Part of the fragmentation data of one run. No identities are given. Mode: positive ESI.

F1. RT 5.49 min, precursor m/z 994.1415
226.1180(100); 211.1466(36); 183.1478(35); 227.1237(23); 233.1301(18)
354.1758(18); 212.1479(17); 363.1658(16); 323.1700(16); 198.1234(16)
129.0663(15); 410.2326(15); 169.1350(15); 282.1853(14); 340.1879(13)
615.3654(13); 905.4850(13); 157.0593(13); 624.3685(13); 572.3013(13)
697.3665(13); 480.3176(12); 197.1284(12); 473.2387(12); 470.2379(12)
729.3953(11); 310.1580(11); 217.1387(11); 136.0773(11); 549.3257(11)
260.1076(10); 566.3328(10); 339.1997(10); 268.1659(10); 86.0995(10)
325.1907(10)

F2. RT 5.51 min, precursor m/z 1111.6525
226.1160(100); 183.1493(64); 211.1448(43); 436.2546(38); 566.3253(31)
169.1323(31); 453.2509(31); 354.1779(26); 624.3705(25); 327.1727(23)
227.1201(23); 473.2415(21); 323.1705(21); 198.1267(21); 367.2313(20)
101.0725(19); 480.3165(19); 268.1682(19); 197.1275(18); 712.4090(18)
169.0940(17); 207.1104(17); 598.3083(17); 465.2135(17); 1059.6278(16)
511.2875(16); 578.3080(16); 212.1492(16); 456.2635(16); 422.2373(15)
911.4996(15); 697.3574(15); 339.2132(14); 549.3666(14); 565.3068(14)
636.3040(14)

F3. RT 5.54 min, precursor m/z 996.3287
226.1187(100); 183.1505(52); 211.1445(42); 323.1699(36); 110.0705(30)
354.1774(28); 624.3575(26); 453.2475(25); 412.2555(20); 197.1282(20)
169.1348(20); 282.1781(19); 340.1593(19); 309.1468(19); 340.1877(18)
245.1260(18); 227.1046(17); 889.5360(16); 410.2405(16); 217.1335(15)
261.1293(15); 912.5330(15); 311.1819(15); 327.1658(14); 911.5120(14)
198.1249(14); 437.2122(13); 436.2568(13); 454.2632(13); 958.5197(13)
480.3082(13); 230.1092(13); 356.2066(12); 207.1083(12); 663.4184(12)
578.3073(12)

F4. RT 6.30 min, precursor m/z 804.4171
339.2899(100); 558.3201(88); 559.3214(27); 340.2935(24); 152.0735(17)
588.3240(17); 606.3382(17); 540.3072(16); 294.0704(13); 804.4214(9)
480.3173(8); 122.0561(8); 607.3322(8); 769.3998(8); 250.0476(7)
570.3246(7); 188.0863(7); 124.0788(6); 220.0389(6); 324.0802(6)
571.3068(6); 560.3224(5); 350.1464(5); 295.0788(5); 371.0353(5)
125.0779(5); 153.0748(4); 558.4456(4); 419.3092(4); 680.8711(4)
546.3136(4); 106.0628(4); 110.0610(4); 731.1320(4); 312.8809(4)
736.3215(4)

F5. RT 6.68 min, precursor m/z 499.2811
459.2466(100); 339.2908(44); 475.2089(30); 184.0722(21); 441.2369(13)
457.2064(11); 346.9617(8); 476.2147(7); 493.2216(6); 228.9783(5)
192.9635(5); 308.9442(5); 460.2610(5); 97.1050(5); 104.1102(5)
190.9673(5); 136.9330(4); 340.2940(4); 476.2542(4); 419.1816(4)
247.0192(4); 105.1117(4); 451.2150(4); 496.3391(4); 497.2190(4)
274.0832(4); 135.1152(3); 328.8857(3); 313.2695(3); 246.9933(3)
137.0627(3); 364.9745(3); 119.0908(3); 302.0099(3); 379.2855(3)
205.0183(3)

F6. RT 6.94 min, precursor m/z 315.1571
275.1536(100); 293.1654(41); 257.1433(34); 239.1347(22); 149.0574(20)
271.1039(11); 105.0323(10); 276.1583(10); 277.2024(6); 277.1600(6)
253.0871(6); 167.0122(5); 122.9745(5); 299.1771(5); 114.9836(5)
185.0286(5); 311.1719(5); 115.9573(4); 184.9861(4); 106.0348(4)
202.0368(4); 228.0630(4); 93.0679(4); 128.9661(4); 181.0536(4)
275.3141(3); 223.1280(3); 312.1799(3); 291.1588(3); 205.0166(3)
127.0101(3); 158.0070(3); 129.0683(3); 150.0602(3); 199.0651(3)
274.1143(3)

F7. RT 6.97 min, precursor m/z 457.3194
275.1539(100); 293.1638(65); 257.1418(43); 276.1611(17); 239.1322(14)
311.1730(12); 277.1870(10); 294.1643(6); 312.1800(4); 277.1560(3)
131.0031(3); 293.0802(3); 240.1410(3); 156.9829(3); 178.0050(3)
128.9864(3); 165.0398(3); 276.0682(3); 239.0426(3); 278.1935(3)
197.0045(2); 314.1476(2); 229.9466(2); 241.1393(2); 359.2626(2)

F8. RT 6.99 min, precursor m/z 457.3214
275.1534(100); 293.1615(78); 257.1406(34); 239.1301(23); 276.1555(23)
277.1835(21); 294.1682(17); 258.1414(8); 277.1608(7); 371.4414(6)
109.1024(6); 402.4810(6); 299.1718(6); 256.0068(5); 208.9691(5)
306.8118(5); 130.9563(5); 390.0476(5); 298.9052(5); 177.0084(4)
334.9335(4); 153.1296(4); 218.0035(4); 235.1316(4); 405.1005(4)
278.1913(4); 234.0816(4); 287.1144(4); 291.1318(4); 278.1383(4)
346.9643(4); 301.9812(4); 432.9889(4); 455.2760(4); 275.2291(4)

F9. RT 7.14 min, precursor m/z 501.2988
461.2651(100); 341.3044(33); 443.2527(16); 381.2978(12); 195.0020(10)
192.9615(9); 120.9685(7); 177.0591(6); 267.2619(6); 242.8885(6)
355.9291(6); 220.9372(6); 271.0054(6); 361.1257(6); 99.1293(6)
413.9640(6); 477.2427(6); 219.1196(5); 498.8329(5); 197.9968(5)
238.0140(5); 284.1699(5); 285.2876(5); 367.2063(5); 437.1931(5)
329.3530(5); 324.9898(5); 99.9867(4); 345.2738(4); 342.2996(4)
432.5152(4); 459.2401(4); 495.2403(4); 329.9534(4); 344.8582(4)

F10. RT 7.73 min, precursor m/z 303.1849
303.1847(100); 267.1621(18); 285.1720(17); 133.1011(6); 286.1785(4)
251.1876(4); 209.0966(3); 102.9806(3); 238.9303(3); 161.0987(3)
110.1037(2); 120.0210(2); 249.1568(2); 119.0864(2); 200.1434(2)
251.1108(2); 203.0193(2); 268.1646(2); 219.1975(2); 239.1255(2)
146.9966(2); 159.1155(2); 177.1266(2)

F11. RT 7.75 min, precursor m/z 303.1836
303.1854(100); 285.1725(23); 267.1669(11); 286.1747(7); 145.1042(5)
268.1655(5); 159.1210(4); 91.0593(4); 130.9966(4); 121.0698(4)
197.0807(3); 199.1503(3); 118.0598(3); 176.9420(3); 194.1061(3)
187.0634(3); 193.1164(3); 246.9999(3)

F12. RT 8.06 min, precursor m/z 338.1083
319.1931(100); 189.0037(73); 170.9956(45); 176.9835(40); 174.9913(38)
167.0013(36); 165.0155(36); 185.0085(34); 182.9941(31); 142.9991(30)
169.0146(27); 142.9786(24); 167.0345(24); 183.0329(23); 320.2013(23)
199.0270(21); 151.0037(21); 177.0189(21); 149.0113(20); 191.0317(20)
171.0308(20); 187.0052(20); 199.0618(19); 184.9879(18); 190.9997(18)
185.0534(18); 225.0431(17); 160.0211(17); 128.9796(16); 168.9972(16)
217.0741(16); 219.0492(16); 140.9877(15); 181.0308(15); 179.0412(15)
215.0292(14)

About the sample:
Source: Homo sapiens
Instrument: maXis
Material: breast milk
Extract: methanol-water (4:1)
Clinical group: healthy
Method: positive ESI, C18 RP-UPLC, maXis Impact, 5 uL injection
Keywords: breast milk, GNPS, SEED CMI
Accession: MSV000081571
